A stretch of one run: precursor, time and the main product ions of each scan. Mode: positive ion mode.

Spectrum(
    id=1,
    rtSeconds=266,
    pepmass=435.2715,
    peakList={123.078: 106, 135.089: 108, 149.056: 106, 163.113: 151, 181.073: 114, 183.056: 131, 321.140: 114, 401.275: 108, 433.255: 320, 435.268: 999}
)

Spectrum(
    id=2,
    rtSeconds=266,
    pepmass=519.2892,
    peakList={194.106: 306, 233.114: 253, 249.144: 353, 293.169: 270, 367.254: 259, 373.184: 300, 403.207: 370, 482.282: 253, 517.284: 617, 519.291: 999}
)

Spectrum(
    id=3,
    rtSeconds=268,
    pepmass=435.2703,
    peakList={153.088: 226, 197.111: 138, 324.202: 145, 377.200: 157, 390.194: 138, 399.234: 184, 400.130: 149, 419.248: 214, 433.251: 387, 435.270: 999}
)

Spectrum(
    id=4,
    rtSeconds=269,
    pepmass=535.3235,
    peakList={279.093: 216, 307.181: 183, 335.180: 196, 347.216: 183, 405.223: 191, 517.275: 250, 517.323: 296, 533.303: 587, 533.358: 212, 535.321: 999}
)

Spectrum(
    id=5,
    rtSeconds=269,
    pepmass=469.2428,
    peakList={101.063: 171, 121.027: 192, 209.014: 179, 229.147: 196, 247.136: 171, 308.218: 166, 451.243: 243, 467.228: 333, 467.238: 239, 469.240: 999}
)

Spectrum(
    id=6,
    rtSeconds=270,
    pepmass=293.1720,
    peakList={123.080: 187, 163.110: 337, 185.025: 231, 201.135: 225, 211.139: 194, 217.154: 200, 234.145: 206, 235.131: 244, 255.175: 206, 293.170: 999}
)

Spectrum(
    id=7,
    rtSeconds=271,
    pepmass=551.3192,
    peakList={227.132: 188, 235.045: 228, 305.201: 193, 307.146: 184, 335.183: 263, 349.196: 206, 548.357: 333, 549.301: 609, 549.338: 451, 551.311: 999}
)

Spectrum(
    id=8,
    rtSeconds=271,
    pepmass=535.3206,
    peakList={125.094: 218, 128.101: 146, 191.071: 207, 191.119: 158, 335.180: 150, 415.233: 180, 435.230: 154, 521.297: 158, 533.307: 917, 535.324: 999}
)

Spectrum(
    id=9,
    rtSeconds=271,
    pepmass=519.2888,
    peakList={194.114: 196, 261.105: 269, 351.175: 201, 413.663: 201, 419.276: 279, 467.309: 206, 485.324: 230, 503.333: 225, 517.274: 196, 519.289: 999}
)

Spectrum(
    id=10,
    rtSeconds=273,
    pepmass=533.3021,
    peakList={167.108: 321, 175.095: 309, 189.112: 291, 194.127: 254, 381.233: 272, 395.213: 260, 511.013: 254, 531.289: 636, 531.332: 297, 533.305: 999}
)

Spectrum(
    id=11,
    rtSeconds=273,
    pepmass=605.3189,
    peakList={181.086: 491, 189.111: 604, 213.108: 999, 227.127: 774, 245.131: 483, 399.201: 443, 401.219: 532, 569.300: 459, 587.351: 588, 603.353: 427}
)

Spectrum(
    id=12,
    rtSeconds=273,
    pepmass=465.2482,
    peakList={100.048: 271, 167.106: 278, 227.125: 278, 249.115: 324, 320.348: 318, 405.227: 337, 429.194: 337, 429.257: 291, 463.266: 602, 465.251: 999}
)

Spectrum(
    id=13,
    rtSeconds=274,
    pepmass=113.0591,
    peakList={112.879: 39, 113.061: 999, 113.097: 87, 113.116: 74}
)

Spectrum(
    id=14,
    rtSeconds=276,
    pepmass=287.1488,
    peakList={113.060: 999, 114.054: 166, 137.099: 155, 183.123: 172, 191.151: 205, 195.108: 172, 226.095: 172, 249.171: 178, 256.074: 205, 257.005: 161}
)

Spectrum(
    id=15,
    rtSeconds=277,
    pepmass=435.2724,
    peakList={113.060: 466, 178.123: 63, 227.125: 61, 245.143: 95, 298.152: 54, 399.244: 51, 401.279: 50, 423.741: 54, 433.254: 91, 435.272: 999}
)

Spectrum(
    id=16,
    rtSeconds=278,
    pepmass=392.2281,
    peakList={113.061: 999, 114.068: 162, 119.085: 196, 125.101: 145, 141.091: 154, 143.107: 141, 162.097: 149, 191.102: 141, 264.093: 158, 294.223: 154}
)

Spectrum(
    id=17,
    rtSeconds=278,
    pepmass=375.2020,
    peakList={99.087: 290, 101.061: 314, 107.088: 370, 113.061: 999, 123.082: 330, 147.114: 282, 189.087: 298, 209.124: 290, 215.192: 330, 373.192: 419}
)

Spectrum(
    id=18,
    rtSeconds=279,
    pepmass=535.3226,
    peakList={165.090: 217, 171.105: 192, 249.115: 268, 267.157: 284, 319.152: 196, 335.182: 226, 419.241: 251, 477.275: 217, 533.308: 510, 535.324: 999}
)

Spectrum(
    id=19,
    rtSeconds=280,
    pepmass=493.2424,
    peakList={115.073: 103, 221.136: 99, 249.109: 365, 250.111: 89, 305.135: 116, 306.136: 118, 459.271: 107, 477.292: 91, 491.265: 232, 493.242: 999}
)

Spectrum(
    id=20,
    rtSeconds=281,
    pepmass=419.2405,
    peakList={131.064: 138, 157.113: 131, 227.130: 131, 305.132: 131, 383.243: 148, 399.237: 176, 417.155: 215, 417.214: 339, 417.266: 187, 419.243: 999}
)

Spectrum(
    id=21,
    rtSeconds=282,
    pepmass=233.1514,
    peakList={99.045: 86, 99.080: 106, 115.005: 106, 147.115: 83, 149.098: 83, 179.180: 79, 211.133: 96, 214.162: 112, 217.133: 96, 233.151: 999}
)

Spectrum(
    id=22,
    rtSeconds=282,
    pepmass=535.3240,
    peakList={149.125: 137, 184.075: 210, 209.081: 137, 249.144: 137, 291.128: 146, 419.245: 143, 518.328: 222, 533.268: 419, 533.305: 896, 535.321: 999}
)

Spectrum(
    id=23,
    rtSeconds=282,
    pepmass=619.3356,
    peakList={171.104: 605, 227.130: 999, 228.128: 613, 245.139: 613, 413.222: 842, 415.232: 482, 431.226: 771, 601.324: 561, 602.327: 605, 617.367: 622}
)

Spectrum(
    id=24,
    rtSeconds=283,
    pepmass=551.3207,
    peakList={95.088: 328, 163.108: 328, 191.106: 467, 251.105: 387, 298.173: 343, 335.182: 569, 549.307: 773, 549.320: 729, 549.365: 620, 551.317: 999}
)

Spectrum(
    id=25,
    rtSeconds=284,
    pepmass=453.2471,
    peakList={137.063: 78, 157.103: 78, 191.110: 103, 209.117: 92, 227.131: 88, 248.094: 78, 419.245: 82, 451.257: 144, 451.299: 160, 453.247: 999}
)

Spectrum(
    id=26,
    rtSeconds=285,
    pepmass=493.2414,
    peakList={97.063: 155, 205.125: 159, 251.126: 167, 265.141: 265, 293.169: 179, 357.187: 167, 432.290: 171, 455.197: 159, 475.330: 155, 493.241: 999}
)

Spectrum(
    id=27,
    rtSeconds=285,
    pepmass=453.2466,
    peakList={99.035: 259, 168.094: 297, 253.115: 267, 310.197: 290, 333.683: 290, 351.213: 389, 388.222: 259, 434.260: 366, 451.265: 663, 453.244: 999}
)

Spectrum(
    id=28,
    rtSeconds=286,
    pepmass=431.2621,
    peakList={121.065: 908, 125.090: 908, 131.089: 818, 151.081: 977, 170.130: 795, 233.094: 772, 320.149: 795, 377.278: 840, 387.192: 999, 408.202: 772}
)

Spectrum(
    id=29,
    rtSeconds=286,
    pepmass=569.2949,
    peakList={235.085: 117, 331.150: 128, 381.178: 211, 409.230: 172, 476.259: 122, 533.343: 147, 549.310: 130, 566.372: 236, 567.309: 366, 569.291: 999}
)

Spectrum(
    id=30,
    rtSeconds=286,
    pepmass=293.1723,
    peakList={87.047: 687, 135.119: 749, 143.071: 749, 179.111: 687, 182.100: 687, 193.160: 791, 200.074: 708, 235.121: 749, 275.204: 687, 293.172: 999}
)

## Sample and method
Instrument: maXis
Study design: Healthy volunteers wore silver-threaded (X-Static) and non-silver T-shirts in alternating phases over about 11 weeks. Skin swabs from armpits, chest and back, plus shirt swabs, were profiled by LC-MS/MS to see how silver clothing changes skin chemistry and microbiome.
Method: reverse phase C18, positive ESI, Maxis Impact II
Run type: blank
Title: Lululemon clothes study
